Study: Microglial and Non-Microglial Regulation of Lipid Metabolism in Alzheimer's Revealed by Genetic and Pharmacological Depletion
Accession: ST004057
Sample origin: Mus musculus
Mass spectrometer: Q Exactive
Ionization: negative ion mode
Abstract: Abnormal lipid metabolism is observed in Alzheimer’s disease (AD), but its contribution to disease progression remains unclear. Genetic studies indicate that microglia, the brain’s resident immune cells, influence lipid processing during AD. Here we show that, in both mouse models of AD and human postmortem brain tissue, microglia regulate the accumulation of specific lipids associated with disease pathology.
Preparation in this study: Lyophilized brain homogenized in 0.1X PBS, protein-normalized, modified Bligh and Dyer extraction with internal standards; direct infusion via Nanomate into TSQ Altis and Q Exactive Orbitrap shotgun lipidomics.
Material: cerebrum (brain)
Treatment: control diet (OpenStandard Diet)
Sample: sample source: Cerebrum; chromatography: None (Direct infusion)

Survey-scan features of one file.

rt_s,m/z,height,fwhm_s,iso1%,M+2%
93,787.395,8.5e3,4,-,-
93,911.559,8.1e3,5,-,-
94,752.847,9.6e3,7,-,-
94,558.953,8.9e3,6,-,-
94,812.541,3.3e4,9,-,-
94,787.852,9.8e3,9,-,-
95,556.964,1.0e4,9,-,-
95,558.337,8.2e3,5,-,-
95,900.858,8.6e3,4,-,-
96,772.396,1.5e4,7,-,-
96,660.386,1.1e4,12,-,-
96,954.839,1.0e4,6,-,-
96,730.545,1.0e4,7,-,-
96,609.452,8.1e3,6,-,-
96,597.473,7.3e3,3,-,-
97,580.961,3.1e4,5,-,-
97,661.414,1.5e4,6,-,-
97,553.278,1.4e4,3,-,-
97,756.935,1.2e4,20,-,-
97,656.941,1.2e4,4,-,-
97,746.970,9.4e3,4,-,-
97,720.953,8.9e3,5,-,-
97,571.289,8.7e3,5,-,-
97,594.131,7.7e3,3,-,-
99,642.944,3.5e4,3,-,-
99,709.369,3.5e4,4,-,-
99,786.563,3.3e4,2,60,-
99,861.547,3.3e4,4,56,-
99,842.588,3.3e4,4,-,-
99,809.551,3.3e4,4,-,-
99,809.515,3.2e4,4,-,-
99,724.498,3.0e4,8,-,-
99,608.363,3.0e4,2,-,-
99,758.531,3.0e4,2,73,-
99,749.530,2.9e4,2,-,-
99,690.943,2.8e4,14,-,-
99,608.283,2.7e4,8,-,-
99,576.952,2.7e4,3,-,-
99,722.512,2.7e4,2,-,-
99,751.545,2.7e4,3,-,-
99,579.277,2.6e4,8,-,-
99,892.615,2.6e4,3,-,-
99,768.528,2.5e4,3,-,-
99,600.511,2.5e4,3,-,-
99,601.360,2.5e4,10,-,-
99,876.621,2.5e4,4,-,-
99,759.477,2.4e4,5,-,-
99,721.281,2.4e4,4,-,-
99,842.931,2.4e4,4,-,-
99,613.539,2.3e4,3,-,-
99,664.346,2.3e4,4,-,-
99,609.356,2.2e4,2,-,-
99,712.986,2.2e4,8,-,-
99,774.527,2.2e4,18,-,-
99,850.521,2.2e4,9,-,-
99,795.515,2.1e4,8,-,-
99,784.986,2.0e4,4,-,-
99,659.548,2.0e4,2,-,-
99,617.389,2.0e4,7,-,-
99,643.368,1.9e4,8,-,-
99,804.953,1.8e4,4,-,-
99,623.526,1.8e4,2,-,-
99,819.517,1.8e4,3,-,-
99,557.309,1.8e4,8,-,-
99,770.950,1.7e4,4,-,-
99,652.137,1.7e4,3,-,-
99,892.531,1.7e4,6,-,-
99,687.394,1.6e4,7,-,-
99,675.484,1.6e4,2,-,-
99,709.941,1.5e4,7,-,-
99,680.955,1.5e4,10,-,-
99,976.782,1.5e4,3,-,-
99,740.940,1.5e4,2,-,-
99,683.471,1.4e4,3,-,-
99,796.541,1.4e4,5,-,-
99,801.545,1.4e4,8,-,-
99,571.109,1.3e4,3,-,-
99,986.931,1.3e4,8,-,-
99,692.428,1.3e4,4,-,-
99,842.503,1.3e4,7,-,-
99,604.965,1.2e4,7,-,-
99,634.946,1.2e4,4,-,-
99,704.959,1.1e4,8,-,-
99,958.918,1.1e4,5,-,-
99,771.978,1.1e4,5,-,-
99,799.537,1.0e4,6,-,-
99,858.926,1.0e4,4,-,-
100,988.841,2.9e4,4,-,-
100,643.382,2.5e4,4,-,-
100,674.949,2.4e4,3,-,-
100,692.941,2.3e4,3,-,-
100,587.378,2.2e4,6,-,-
100,584.949,2.1e4,8,-,-
100,726.944,2.0e4,4,-,-
100,676.947,1.9e4,8,-,-
100,894.941,1.9e4,7,-,-
100,724.946,1.8e4,4,-,-
100,614.463,1.7e4,5,-,-
100,689.393,1.7e4,3,-,-
100,675.431,1.6e4,7,-,-
100,559.347,1.5e4,8,-,-
100,631.419,1.2e4,5,-,-
100,685.304,1.1e4,6,-,-
101,710.970,2.3e4,13,-,-
101,826.549,1.4e4,8,-,-
101,856.928,1.4e4,12,-,-
101,871.947,1.3e4,4,-,-
101,616.360,1.2e4,10,-,-
101,812.443,1.2e4,9,-,-
101,844.945,9.5e3,5,-,-
102,759.978,2.3e4,7,-,-
102,575.466,1.2e4,8,-,-
103,723.476,3.2e4,6,98,-
103,810.943,2.5e4,20,-,-
103,580.270,2.1e4,7,-,-
103,876.585,2.0e4,5,-,-
103,678.462,1.9e4,5,-,-
103,754.573,1.7e4,8,-,-
103,765.525,1.6e4,6,-,-
103,575.955,1.5e4,10,-,-
103,870.620,1.5e4,6,-,-
103,834.565,1.4e4,6,-,-
103,703.516,1.3e4,7,-,-
103,902.637,1.3e4,5,-,-
103,796.985,9.5e3,6,-,-
104,665.438,3.1e4,4,-,-
104,555.205,2.4e4,3,-,-
104,735.451,2.1e4,4,-,-
104,836.941,2.0e4,10,-,-
104,872.839,1.8e4,4,-,-
104,744.951,1.7e4,4,-,-
104,918.945,1.3e4,5,-,-
104,679.358,1.3e4,8,-,-
104,592.947,3.5e4,4,-,-
104,727.001,3.4e4,7,144,-
104,806.544,3.0e4,4,-,-
104,732.479,2.8e4,7,-,-
104,718.464,2.7e4,3,41,-
104,948.838,2.7e4,3,-,-
104,734.469,2.4e4,7,136,-
104,664.425,2.3e4,7,-,-
104,776.941,2.3e4,7,-,-
104,581.513,2.1e4,7,-,-
104,728.511,2.0e4,13,-,-
104,630.958,1.9e4,4,-,-
104,587.319,1.8e4,4,-,-
104,711.476,1.8e4,8,89,-
104,875.926,1.8e4,7,-,-
104,759.464,1.6e4,11,-,-
104,647.463,1.6e4,8,-,-
104,860.542,1.4e4,3,-,-
104,606.962,1.3e4,13,-,-
104,580.065,9.1e3,5,-,-
104,566.440,8.4e3,3,-,-
105,764.521,3.4e4,3,-,-
105,583.471,3.3e4,3,-,-
105,713.492,3.1e4,4,99,-
105,585.362,3.1e4,5,-,-
105,830.532,3.0e4,4,56,-
105,798.536,3.0e4,4,-,-
105,821.514,3.0e4,4,68,-
105,784.484,2.9e4,3,46,-
105,728.376,2.9e4,3,-,-
105,603.373,2.9e4,4,-,-
105,585.487,2.8e4,7,-,-
105,834.485,2.8e4,4,-,-
105,854.495,2.8e4,8,-,-
105,778.572,2.8e4,4,-,-
105,647.399,2.7e4,16,-,-
105,705.407,2.6e4,4,30,-
105,610.955,2.6e4,2,-,-
105,762.999,2.6e4,4,-,-
105,684.539,2.5e4,3,-,-
105,564.534,2.5e4,11,-,-
105,722.467,2.4e4,4,85,-
105,675.430,2.4e4,3,-,-
105,943.538,2.3e4,7,-,-
105,801.403,2.3e4,9,-,-
105,700.498,2.3e4,4,-,-
105,700.525,2.3e4,7,-,-
105,613.409,2.3e4,5,-,-
105,806.528,2.3e4,3,-,-
105,578.068,2.2e4,4,-,-
105,703.403,2.1e4,3,-,-
105,836.577,2.0e4,3,-,-
105,683.306,2.0e4,6,-,-
105,553.278,1.9e4,3,-,-
105,973.549,1.9e4,7,-,-
105,966.850,1.9e4,7,-,-
105,843.593,1.9e4,4,-,-
105,782.432,1.9e4,6,-,-
105,617.945,1.9e4,11,-,-
105,792.935,1.8e4,4,-,-
105,631.404,1.7e4,19,-,-
105,613.539,1.7e4,3,-,-
105,659.399,1.7e4,12,-,-
105,771.476,1.6e4,4,-,-
105,661.415,1.5e4,7,-,-
105,936.839,1.5e4,20,-,-
105,585.507,1.4e4,8,-,-
